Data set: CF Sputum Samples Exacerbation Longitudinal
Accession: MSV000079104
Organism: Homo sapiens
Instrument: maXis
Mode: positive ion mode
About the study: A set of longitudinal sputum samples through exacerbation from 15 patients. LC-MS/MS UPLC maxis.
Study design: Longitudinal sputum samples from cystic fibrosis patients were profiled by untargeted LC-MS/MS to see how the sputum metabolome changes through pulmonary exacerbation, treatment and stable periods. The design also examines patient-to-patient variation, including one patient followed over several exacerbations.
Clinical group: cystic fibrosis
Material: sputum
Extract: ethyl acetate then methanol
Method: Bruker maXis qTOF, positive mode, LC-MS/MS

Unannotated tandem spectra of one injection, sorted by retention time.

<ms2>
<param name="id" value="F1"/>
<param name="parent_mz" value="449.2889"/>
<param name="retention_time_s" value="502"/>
<moz>137.014 177.050 185.130 193.086 208.101 211.086 251.090 258.949 279.103 293.174 313.099 323.223 327.214 329.239 329.262 330.240 341.235 347.243 360.250 363.241 371.249 378.265 381.303 382.290 383.291 383.341 391.363 447.358</moz>
<i>137 112 137 157 168 134 112 131 145 70 36 134 104 383 322 179 165 140 179 137 81 179 999 112 112 45 95 151</i>
</ms2>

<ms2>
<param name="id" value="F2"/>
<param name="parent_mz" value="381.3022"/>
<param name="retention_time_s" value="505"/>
<moz>109.101 112.025 123.029 130.169 131.002 132.995 134.998 149.011 164.146 184.082 205.899 236.159 251.137 262.254 285.859 313.204 321.215 322.229 323.226 324.234 325.231 327.209 341.232 342.242 359.251 360.259 367.245 377.271</moz>
<i>153 307 198 225 361 157 181 436 184 218 222 181 242 177 164 164 194 184 436 999 191 157 252 590 402 157 174 174</i>
</ms2>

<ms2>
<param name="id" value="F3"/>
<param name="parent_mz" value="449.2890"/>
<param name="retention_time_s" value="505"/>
<moz>107.964 137.014 162.948 180.960 228.942 236.113 240.035 264.280 294.979 295.300 325.251 327.239 337.214 339.227 340.214 345.237 347.302 358.187 363.233 374.832 381.303 387.204 401.264 403.279 418.316 420.322 427.336 447.280</moz>
<i>370 534 525 439 344 405 517 517 353 422 448 525 396 672 327 577 508 448 370 560 999 370 379 362 422 413 388 517</i>
</ms2>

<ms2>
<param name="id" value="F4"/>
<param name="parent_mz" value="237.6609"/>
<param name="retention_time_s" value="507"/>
<moz>98.059 109.101 111.080 116.932 123.115 131.002 135.113 137.129 149.012 149.131 167.022 175.138 179.143 183.118 192.900 202.155 211.129 212.987</moz>
<i>260 246 206 215 184 999 206 367 466 282 273 273 300 215 161 300 269 63</i>
</ms2>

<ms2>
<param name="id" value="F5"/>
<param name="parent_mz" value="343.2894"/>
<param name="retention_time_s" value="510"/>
<moz>104.106 111.114 124.999 136.093 140.958 184.075 185.076 191.102 193.086 256.275 264.271 264.322 264.856 265.278 272.000 272.946 284.931 320.915 331.218 335.218 341.276</moz>
<i>153 97 153 173 196 999 53 153 160 160 996 130 70 360 57 103 186 173 100 103 113</i>
</ms2>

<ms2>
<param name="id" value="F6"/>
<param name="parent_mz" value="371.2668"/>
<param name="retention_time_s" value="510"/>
<moz>104.106 138.067 162.947 163.146 168.042 180.958 184.073 198.968 203.070 235.129 239.138 240.034 252.155 264.150 264.270 270.178 288.182 304.075 304.895 338.132 350.741 359.242 362.259 362.327 363.263 365.234 369.421 371.263</moz>
<i>355 422 804 335 309 335 416 309 315 362 436 302 422 442 603 396 389 355 349 355 342 369 999 402 329 362 476 389</i>
</ms2>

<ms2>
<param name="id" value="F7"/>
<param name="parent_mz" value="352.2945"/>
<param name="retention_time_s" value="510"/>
<moz>124.999 184.075 185.081 224.173 256.270 264.271 265.274 266.281 294.907</moz>
<i>50 999 48 40 48 474 159 49 35</i>
</ms2>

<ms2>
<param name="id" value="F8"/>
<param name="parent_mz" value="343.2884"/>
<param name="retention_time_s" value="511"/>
<moz>111.116 125.001 125.133 148.013 184.075 185.079 186.198 207.206 222.941 256.264 264.269 265.273 267.281 305.249 325.061 327.163 327.206 341.198 341.272</moz>
<i>147 210 131 109 999 276 76 147 115 112 934 284 104 145 87 142 120 98 87</i>
</ms2>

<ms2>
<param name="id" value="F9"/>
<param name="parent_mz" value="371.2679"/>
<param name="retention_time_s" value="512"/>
<moz>104.097 139.932 149.136 180.965 184.075 240.028 241.041 242.914 244.153 244.878 249.154 252.144 257.159 258.039 258.943 261.154 264.270 265.287 266.147 313.204 350.745 353.748 356.268 362.259 362.764 363.286 369.430 371.269</moz>
<i>208 264 296 268 204 200 252 236 224 252 292 216 212 324 220 196 507 216 204 196 228 208 196 543 739 264 276 999</i>
</ms2>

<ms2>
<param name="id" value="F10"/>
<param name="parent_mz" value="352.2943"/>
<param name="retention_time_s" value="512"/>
<moz>124.999 184.075 185.079 256.263 264.270 265.273 330.939</moz>
<i>70 999 104 38 570 194 32</i>
</ms2>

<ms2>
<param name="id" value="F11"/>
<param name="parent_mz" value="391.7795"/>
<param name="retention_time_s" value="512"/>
<moz>112.989 165.040 166.063 184.073 200.969 248.154 252.156 264.267 264.309 275.157 287.170 306.879 339.228 353.254 362.262 362.358 362.764 363.277 363.766 364.189 364.257 364.756 371.269 371.768 372.768 380.272 380.773 382.278</moz>
<i>102 122 109 142 107 122 104 137 117 120 117 120 104 119 960 112 523 134 107 105 125 109 999 494 112 386 312 114</i>
</ms2>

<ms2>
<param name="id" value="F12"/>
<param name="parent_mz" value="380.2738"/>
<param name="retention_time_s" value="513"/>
<moz>112.042 121.059 130.047 158.968 179.029 184.081 243.941 245.292 272.916 283.921 284.293 284.330 284.760 286.088 295.188 315.229 324.232 332.219 335.867 336.334 354.261 362.205 362.266 364.327 370.207 372.289 372.397 378.137</moz>
<i>999 601 258 419 537 440 569 655 322 365 494 172 344 526 473 612 344 526 591 430 473 526 838 612 451 537 505 354</i>
</ms2>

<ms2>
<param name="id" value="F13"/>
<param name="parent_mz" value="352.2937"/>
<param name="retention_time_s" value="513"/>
<moz>125.000 159.159 184.075 185.078 186.080 256.264 264.272 265.274 266.286 350.189</moz>
<i>108 30 999 112 42 43 675 171 45 56</i>
</ms2>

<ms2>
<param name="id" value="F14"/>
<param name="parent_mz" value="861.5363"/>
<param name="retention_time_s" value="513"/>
<moz>158.965 177.119 184.071 313.271 322.221 337.327 390.336 513.056 522.599 526.320 539.817 542.479 576.296 603.527 656.807 666.485 667.526 725.557 726.564 726.674 727.575 731.500 770.481 770.874 794.602 801.547 808.609 820.625</moz>
<i>120 122 122 118 113 120 179 135 124 122 124 124 122 120 135 113 150 794 999 118 181 116 113 126 148 113 122 137</i>
</ms2>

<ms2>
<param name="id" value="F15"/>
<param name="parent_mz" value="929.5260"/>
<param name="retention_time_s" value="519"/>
<moz>178.077 210.999 308.167 311.112 326.055 522.585 605.568 631.863 667.253 675.540 725.559 726.562 727.785 729.563 768.549 790.228 792.616 794.621 795.605 795.648 796.658 797.580 816.565 841.717 846.556 857.594 866.657 896.474</moz>
<i>285 280 345 280 238 410 280 220 226 262 999 975 232 285 321 256 244 672 250 291 256 274 268 232 404 285 274 280</i>
</ms2>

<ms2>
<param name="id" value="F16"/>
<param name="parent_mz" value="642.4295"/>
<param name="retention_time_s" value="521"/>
<moz>104.108 133.082 186.120 218.930 226.959 240.923 288.926 319.160 374.944 375.263 381.317 420.893 438.195 453.207 457.892 462.871 464.800 465.865 476.301 478.880 529.811 529.848 565.369 572.861 584.408 640.454 640.552 642.427</moz>
<i>340 410 403 269 256 628 301 288 295 275 282 314 301 397 307 314 410 295 295 288 256 288 243 320 288 314 359 999</i>
</ms2>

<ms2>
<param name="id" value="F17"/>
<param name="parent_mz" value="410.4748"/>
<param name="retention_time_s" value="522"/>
<moz>97.065 125.004 135.122 153.121 180.958 184.081 186.220 198.965 214.252 222.024 240.034 248.140 258.036 264.274 280.084 280.254 321.361 341.257 341.743 362.262 362.304 362.762 363.271 371.276 371.763 380.272 386.386 410.477</moz>
<i>143 122 156 129 370 314 134 163 136 131 139 141 214 413 124 122 134 148 190 311 177 143 112 280 160 148 114 999</i>
</ms2>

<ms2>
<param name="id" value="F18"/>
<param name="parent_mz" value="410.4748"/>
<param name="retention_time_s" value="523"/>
<moz>105.107 125.001 140.963 158.194 167.143 179.047 180.955 184.075 185.092 186.220 187.232 198.977 222.026 239.143 244.144 248.146 264.266 266.156 293.180 311.193 319.206 321.208 327.221 339.222 341.743 350.730 371.274 410.474</moz>
<i>114 112 168 98 98 114 123 102 154 96 131 114 116 95 116 108 156 98 100 104 114 104 110 166 123 123 116 999</i>
</ms2>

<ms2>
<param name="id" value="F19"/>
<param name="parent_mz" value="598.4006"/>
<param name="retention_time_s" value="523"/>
<moz>101.060 128.955 140.144 194.937 200.952 203.082 205.049 216.929 226.950 264.263 271.118 274.147 283.127 301.886 368.921 385.182 397.100 419.290 458.834 483.823 484.874 486.831 515.850 530.866 541.233 557.113 558.556 596.833</moz>
<i>968 999 727 696 787 711 500 666 605 651 802 666 621 605 908 560 590 818 484 636 560 515 802 484 530 787 590 863</i>
</ms2>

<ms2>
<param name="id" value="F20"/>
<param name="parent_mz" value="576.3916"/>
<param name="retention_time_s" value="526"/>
<moz>121.026 155.100 226.959 308.909 327.235 330.914 356.926 369.916 370.881 371.890 372.904 375.209 384.312 404.283 410.868 422.818 429.796 437.920 442.941 443.226 463.193 465.921 488.263 492.834 530.792 553.329 553.394 576.400</moz>
<i>258 229 245 322 229 165 195 165 195 152 254 199 203 220 245 195 212 279 203 178 224 229 152 182 182 195 224 999</i>
</ms2>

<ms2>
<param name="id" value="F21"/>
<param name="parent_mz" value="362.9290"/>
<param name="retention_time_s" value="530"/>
<moz>106.003 158.962 184.076 188.913 194.940 226.955 260.865 261.146 300.883 300.967 316.662 323.223 327.239 341.243 357.230 359.258 361.233 361.259</moz>
<i>509 999 613 575 434 415 584 320 641 132 264 518 349 245 207 556 349 311</i>
</ms2>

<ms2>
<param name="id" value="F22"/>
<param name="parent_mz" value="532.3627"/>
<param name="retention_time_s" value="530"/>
<moz>140.963 158.969 200.948 226.960 262.919 269.142 270.977 327.016 329.245 330.914 371.267 371.779 372.272 378.346 380.273 380.343 392.789 393.030 397.236 435.213 442.907 443.247 449.229 465.229 486.822 527.167 530.404 532.356</moz>
<i>202 255 279 226 192 259 259 240 341 202 543 202 269 230 303 221 279 221 586 245 207 230 341 226 283 202 230 999</i>
</ms2>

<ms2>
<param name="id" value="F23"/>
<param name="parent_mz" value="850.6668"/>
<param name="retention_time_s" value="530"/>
<moz>184.075 185.078 186.080 211.103 329.240 356.911 366.148 367.138 419.877 440.222 444.920 487.261 514.902 535.852 541.261 557.762 589.833 630.617 635.520 655.477 781.653 782.521 782.575 790.594 794.626 846.651 847.644 850.679</moz>
<i>999 141 115 128 133 110 124 144 93 102 97 95 97 102 117 104 102 110 117 108 113 122 106 161 153 137 170 259</i>
</ms2>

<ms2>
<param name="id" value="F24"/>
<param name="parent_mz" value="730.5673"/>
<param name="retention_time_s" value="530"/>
<moz>93.071 123.124 132.989 146.983 149.129 184.074 294.316 307.294 308.901 309.328 322.257 329.241 331.258 339.291 340.294 342.328 346.880 366.898 389.385 417.214 527.193 565.189 586.546 587.543 589.564 667.479 668.501 727.553</moz>
<i>146 162 195 187 263 999 154 157 168 179 173 238 154 693 187 171 146 173 187 181 173 173 160 168 168 171 227 173</i>
</ms2>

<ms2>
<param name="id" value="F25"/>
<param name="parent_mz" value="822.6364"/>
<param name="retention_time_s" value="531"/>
<moz>164.006 169.190 169.864 184.075 184.121 185.079 186.076 226.950 243.951 314.085 326.918 329.254 348.895 363.798 427.122 464.358 467.223 522.589 541.168 639.570 752.523 761.555 762.633 763.569 818.616 819.651 820.622 822.635</moz>
<i>84 62 68 999 65 64 63 74 59 74 63 63 62 71 63 67 67 59 68 69 61 156 74 96 131 99 122 219</i>
</ms2>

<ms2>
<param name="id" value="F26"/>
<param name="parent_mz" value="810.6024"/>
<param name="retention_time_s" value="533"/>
<moz>121.105 125.002 146.982 184.075 185.075 208.000 263.236 313.113 390.859 404.892 439.212 472.348 545.380 603.548 625.527 626.530 627.531 628.532 629.459 629.541 663.767 749.505 750.501 751.526 752.539 807.585 808.585 810.598</moz>
<i>40 33 79 999 54 166 36 31 31 31 34 38 33 49 63 32 44 32 37 34 32 56 55 67 66 47 177 143</i>
</ms2>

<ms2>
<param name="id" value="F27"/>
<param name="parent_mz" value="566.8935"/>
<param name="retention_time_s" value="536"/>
<moz>158.964 226.951 227.196 227.946 272.943 282.902 284.287 285.291 289.156 320.869 321.133 322.868 362.895 381.065 389.130 390.847 392.848 416.812 433.210 455.294 472.867 474.253 499.230 504.348 507.356 519.314 536.313 565.380</moz>
<i>416 999 159 232 154 150 154 184 201 210 137 197 167 223 201 141 236 261 167 223 176 176 184 197 201 193 167 171</i>
</ms2>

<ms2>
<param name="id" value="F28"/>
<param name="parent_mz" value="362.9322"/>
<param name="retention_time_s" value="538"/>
<moz>127.153 158.963 185.084 226.952 227.880 246.950 253.999 262.932 297.112 300.887 303.167 319.263 361.202 361.229</moz>
<i>602 730 283 999 135 262 283 425 276 460 439 191 369 220</i>
</ms2>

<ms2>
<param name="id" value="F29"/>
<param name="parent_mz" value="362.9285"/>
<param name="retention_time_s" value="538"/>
<moz>90.983 158.964 159.056 159.964 161.974 186.131 226.954 230.055 239.178 242.049 263.123 294.760 300.874 300.896 358.872 361.119 361.188 361.267</moz>
<i>194 999 95 171 85 243 266 239 257 203 369 54 198 175 144 85 369 185</i>
</ms2>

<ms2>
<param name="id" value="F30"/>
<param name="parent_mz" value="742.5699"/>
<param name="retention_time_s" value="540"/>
<moz>146.986 164.009 184.074 185.074 187.077 216.917 227.073 300.881 336.960 413.271 463.233 482.344 532.819 599.515 601.526 602.532 603.544 605.492 644.750 681.495 682.453 682.499 683.507 695.476 703.463 731.554 740.554 742.577</moz>
<i>57 84 999 53 68 51 71 59 59 59 48 51 51 46 214 105 74 66 56 89 57 88 118 49 52 46 68 154</i>
</ms2>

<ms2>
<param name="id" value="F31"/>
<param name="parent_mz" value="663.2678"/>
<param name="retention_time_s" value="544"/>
<moz>197.077 226.959 241.193 254.259 335.176 336.188 336.918 423.334 460.874 509.189 510.171 516.814 526.829 559.893 565.250 565.298 566.258 621.311 622.323 623.325 641.288 643.291 643.313 643.326 644.301 660.265 661.262 663.263</moz>
<i>130 164 262 175 204 140 130 140 164 175 159 127 162 175 384 146 191 999 384 236 180 156 127 225 252 167 151 233</i>
</ms2>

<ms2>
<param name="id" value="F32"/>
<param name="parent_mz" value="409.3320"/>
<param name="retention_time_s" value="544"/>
<moz>135.000 147.116 163.891 184.073 185.070 191.025 223.128 224.913 264.270 273.012 283.097 291.133 292.911 331.048 334.246 348.156 357.163 387.075 388.270 407.234</moz>
<i>318 337 204 999 210 286 267 235 363 121 248 153 280 286 216 630 318 210 248 312</i>
</ms2>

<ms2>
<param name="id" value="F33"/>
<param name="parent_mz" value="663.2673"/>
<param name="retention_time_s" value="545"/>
<moz>226.950 242.914 243.177 244.184 270.983 271.203 298.916 307.144 335.183 352.948 465.320 509.173 525.286 565.250 565.795 575.422 596.755 618.814 621.317 622.327 623.315 643.293 644.336 660.249 661.227 661.283 661.396 661.472</moz>
<i>340 307 214 296 351 313 274 252 533 302 214 247 230 472 220 285 263 302 999 390 241 401 192 269 230 247 263 247</i>
</ms2>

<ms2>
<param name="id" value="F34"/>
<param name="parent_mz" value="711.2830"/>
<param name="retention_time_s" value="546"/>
<moz>158.968 226.951 265.968 271.114 294.938 319.228 376.251 376.302 378.339 424.912 432.850 437.333 440.832 459.858 480.833 526.833 548.853 555.367 643.298 643.684 646.342 651.605 653.201 655.458 683.259 684.233 709.115 709.523</moz>
<i>235 267 208 208 226 194 190 276 203 307 312 199 240 185 199 194 212 203 999 226 181 203 226 217 221 221 185 217</i>
</ms2>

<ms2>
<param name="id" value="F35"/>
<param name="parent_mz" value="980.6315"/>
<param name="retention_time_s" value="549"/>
<moz>158.963 242.917 336.933 360.326 360.342 361.333 362.929 522.612 572.270 572.442 573.881 587.414 643.298 644.304 645.297 650.650 650.803 661.324 667.017 668.251 778.546 779.568 805.767 840.626 870.693 909.115 927.721 977.639</moz>
<i>66 75 54 84 79 83 66 63 56 69 54 63 999 263 144 59 56 69 61 82 54 83 56 70 70 54 54 57</i>
</ms2>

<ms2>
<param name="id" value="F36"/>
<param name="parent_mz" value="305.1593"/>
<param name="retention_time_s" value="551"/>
<moz>91.055 128.670 212.240 305.160</moz>
<i>462 55 999 684</i>
</ms2>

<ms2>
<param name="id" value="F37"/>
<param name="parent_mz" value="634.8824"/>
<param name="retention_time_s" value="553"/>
<moz>147.099 158.963 159.971 208.101 226.956 264.283 296.944 314.904 315.777 316.014 324.885 333.082 390.859 400.877 412.843 430.923 434.910 460.810 461.998 464.466 476.857 503.410 546.468 548.363 588.813 598.414 615.195 632.478</moz>
<i>294 425 217 265 999 159 179 232 179 232 236 212 198 188 265 154 164 304 150 159 227 251 193 208 174 193 179 222</i>
</ms2>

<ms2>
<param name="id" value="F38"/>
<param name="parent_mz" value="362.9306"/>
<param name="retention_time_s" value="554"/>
<moz>158.965 160.967 184.073 226.953 227.957 260.026 300.888 301.969 306.199 332.157 346.205 361.236 361.263</moz>
<i>999 229 278 688 366 284 333 120 246 60 104 240 169</i>
</ms2>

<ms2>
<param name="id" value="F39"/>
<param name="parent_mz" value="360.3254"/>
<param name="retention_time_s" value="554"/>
<moz>144.937 146.969 158.963 226.956 343.205 360.322</moz>
<i>474 269 999 525 577 525</i>
</ms2>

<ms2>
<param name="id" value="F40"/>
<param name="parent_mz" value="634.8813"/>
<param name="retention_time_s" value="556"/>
<moz>123.047 150.132 151.133 158.964 226.953 228.960 278.189 294.949 305.017 320.897 328.864 344.877 357.351 362.938 392.671 430.927 434.861 445.336 458.864 488.822 497.102 501.755 508.818 513.038 581.237 598.399 616.440 619.428</moz>
<i>167 149 197 208 999 178 186 368 256 141 100 178 119 234 149 97 149 193 271 175 156 123 89 85 208 156 126 104</i>
</ms2>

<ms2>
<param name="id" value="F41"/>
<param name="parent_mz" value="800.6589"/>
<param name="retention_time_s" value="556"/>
<moz>124.997 158.963 184.074 185.073 195.001 207.995 249.905 362.918 522.603 580.805 581.822 582.393 587.409 595.807 615.565 627.642 661.559 682.510 692.263 711.491 737.546 751.549 762.552 794.587 797.620 798.528 798.579 800.654</moz>
<i>100 82 999 85 80 81 81 119 95 101 111 103 77 80 91 82 78 88 95 74 84 90 82 82 87 137 82 78</i>
</ms2>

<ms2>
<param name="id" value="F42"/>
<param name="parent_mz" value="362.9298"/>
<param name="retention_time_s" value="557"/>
<moz>118.010 130.922 158.967 204.935 226.965 232.066 282.876 339.242 343.220 345.258 360.998 361.172</moz>
<i>36 36 999 333 422 297 166 125 297 208 137 220</i>
</ms2>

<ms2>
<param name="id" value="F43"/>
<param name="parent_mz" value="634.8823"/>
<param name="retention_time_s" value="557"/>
<moz>135.004 142.955 146.981 156.101 158.965 159.976 200.952 211.161 222.917 224.093 226.953 227.955 240.929 254.914 261.189 264.186 279.891 294.936 299.171 333.279 430.857 447.324 478.806 483.797 484.874 530.824 575.340 598.404</moz>
<i>92 78 83 74 96 99 81 79 78 90 999 88 101 94 72 101 88 148 78 117 76 70 117 137 83 70 72 105</i>
</ms2>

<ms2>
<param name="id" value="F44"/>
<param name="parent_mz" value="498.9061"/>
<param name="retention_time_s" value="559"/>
<moz>158.966 159.001 159.104 160.964 184.105 207.060 226.955 227.961 228.954 322.872 325.226 381.298 385.284 390.865 412.851 417.873 495.825 496.269</moz>
<i>999 331 85 147 104 218 497 232 227 189 218 237 232 161 204 57 251 204</i>
</ms2>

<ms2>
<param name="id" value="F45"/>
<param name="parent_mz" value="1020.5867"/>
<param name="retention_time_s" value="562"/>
<moz>200.954 209.075 270.983 289.146 325.240 377.983 405.356 522.607 523.604 627.288 672.859 703.931 746.535 791.751 792.619 820.745 871.292 884.069 884.465 884.526 884.612 884.726 885.620 886.638 890.655 907.622 959.708 974.586</moz>
<i>98 102 100 79 75 96 114 122 73 92 75 82 75 98 79 79 92 71 118 100 999 84 493 230 75 79 71 75</i>
</ms2>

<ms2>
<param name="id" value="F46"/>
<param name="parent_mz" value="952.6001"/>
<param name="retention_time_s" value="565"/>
<moz>271.068 329.150 415.188 474.934 477.335 488.870 569.792 610.313 610.937 704.549 707.759 752.774 812.646 813.747 816.586 818.614 821.772 884.611 885.618 886.088 886.614 887.625 889.236 890.056 906.606 907.595 907.636 908.632</moz>
<i>62 65 50 70 55 51 53 64 60 53 56 77 56 59 52 82 50 999 676 52 243 57 51 53 110 129 108 52</i>
</ms2>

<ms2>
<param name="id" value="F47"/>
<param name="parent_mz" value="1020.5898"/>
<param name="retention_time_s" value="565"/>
<moz>104.110 438.295 441.292 474.994 475.849 487.336 591.613 608.878 609.916 712.426 726.567 770.605 780.579 808.583 809.534 810.582 810.656 815.718 840.453 874.367 883.584 884.615 885.057 885.615 886.630 897.749 906.609 1017.813</moz>
<i>336 137 149 158 149 155 158 123 123 152 149 137 172 134 169 129 129 181 266 114 149 999 140 576 333 187 149 117</i>
</ms2>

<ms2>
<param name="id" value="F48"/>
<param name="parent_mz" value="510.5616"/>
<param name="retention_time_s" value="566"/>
<moz>179.063 226.953 237.065 240.272 240.911 265.965 269.204 282.318 283.328 294.309 308.901 311.291 322.868 387.193 395.179 397.255 423.809 441.300 459.295 460.844 478.253 492.553 493.563 508.262 508.450 508.594 510.561</moz>
<i>66 462 198 229 220 189 194 400 242 286 92 163 233 180 255 176 145 220 119 189 312 255 154 238 150 163 999</i>
</ms2>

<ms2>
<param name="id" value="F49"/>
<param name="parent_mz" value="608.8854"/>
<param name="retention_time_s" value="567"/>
<moz>158.962 161.167 191.144 200.953 226.955 239.123 245.043 265.958 270.980 282.314 308.908 315.151 326.915 336.932 338.938 375.329 391.323 406.848 430.923 432.279 442.237 510.553 572.761 572.861 576.879 604.408 605.475 606.391</moz>
<i>275 133 82 999 206 160 174 96 628 133 156 147 192 293 183 261 179 119 220 115 147 96 261 101 243 289 174 206</i>
</ms2>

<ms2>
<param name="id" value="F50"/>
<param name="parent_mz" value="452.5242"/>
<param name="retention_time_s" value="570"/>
<moz>97.067 144.004 207.097 255.060 300.894 315.180 332.915 356.155 385.175 409.446 410.171 450.196 452.523</moz>
<i>120 87 100 73 112 73 69 57 69 116 110 87 999</i>
</ms2>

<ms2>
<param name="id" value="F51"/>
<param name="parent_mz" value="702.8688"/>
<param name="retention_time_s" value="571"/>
<moz>121.107 158.964 184.074 185.041 190.130 191.072 206.062 209.087 226.950 261.254 294.935 311.263 322.872 339.292 343.131 362.931 362.971 430.902 430.915 447.350 476.475 498.897 516.478 564.579 577.108 639.474 640.461 700.461</moz>
<i>67 55 999 77 85 75 78 60 454 70 118 59 67 258 59 165 66 75 71 77 66 68 81 59 63 58 62 68</i>
</ms2>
